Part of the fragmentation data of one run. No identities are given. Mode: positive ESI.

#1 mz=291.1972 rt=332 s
strong (>30%): 109.1021 169.0052 181.0952 186.9200 201.1527 216.9434 243.1231 249.1829 250.1636 252.1557

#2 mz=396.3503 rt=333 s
strong (>30%): 102.0927 211.1989 221.0669 227.1382 279.0844 280.8815 321.8781 336.3254 354.8824 396.3504

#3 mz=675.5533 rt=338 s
strong (>30%): 258.2766 437.1882 502.4974 520.5035
medium (5-30%): 374.1348 438.1961 455.1357 471.7656 503.5047 521.5132

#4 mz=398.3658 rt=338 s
strong (>30%): 110.0700 149.1174 151.1426 161.1220 248.1317 274.1878 336.3255 337.3326 346.2074 396.3531

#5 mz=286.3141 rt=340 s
strong (>30%): 122.0393 156.1740 174.1847 191.9373 200.9775 212.2377 214.0700 223.1119 230.2485 234.9555

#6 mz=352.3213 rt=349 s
strong (>30%): 106.0885 336.3229 352.3257
medium (5-30%): 89.0775 157.9867 233.9807 248.1443 268.9535 288.3096 302.2186

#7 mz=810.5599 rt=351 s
strong (>30%): 396.3423
medium (5-30%): 397.3487 437.1918 438.1882 603.7065 794.1406
weak (<5%): 316.3136 379.1256 396.0166 396.1710

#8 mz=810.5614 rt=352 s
strong (>30%): 396.3427 397.3510 437.1953
medium (5-30%): 105.1109 306.0793 308.0974 381.2084 398.3565 525.1492 545.9856

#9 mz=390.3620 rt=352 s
strong (>30%): 100.0768 148.0411 149.0204 166.1076 181.9147 192.8863 228.2293 256.2579 298.3082 328.3177

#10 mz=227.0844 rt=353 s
strong (>30%): 57.0839 107.8488 137.1092 143.0005 148.9574 155.0533 155.0904 156.9702 159.1165 174.9834

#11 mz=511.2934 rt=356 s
strong (>30%): 184.0713 511.2895
medium (5-30%): 87.0988 139.0137 264.1315 264.2964 276.2799 284.1103 327.1912 423.4671

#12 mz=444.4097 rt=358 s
strong (>30%): 236.1492 338.3383 382.3644 444.4050
medium (5-30%): 132.0990 187.1102 213.9333 331.1828 380.3448 442.3785

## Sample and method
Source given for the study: Bryozoan and Tunicates
Instrument: maXis
Study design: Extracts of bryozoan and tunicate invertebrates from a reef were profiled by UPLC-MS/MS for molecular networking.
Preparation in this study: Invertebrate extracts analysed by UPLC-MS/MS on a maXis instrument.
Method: UPLC-MS/MS, maXis
Material: invertebrate extract (bryozoan or tunicate)
Project: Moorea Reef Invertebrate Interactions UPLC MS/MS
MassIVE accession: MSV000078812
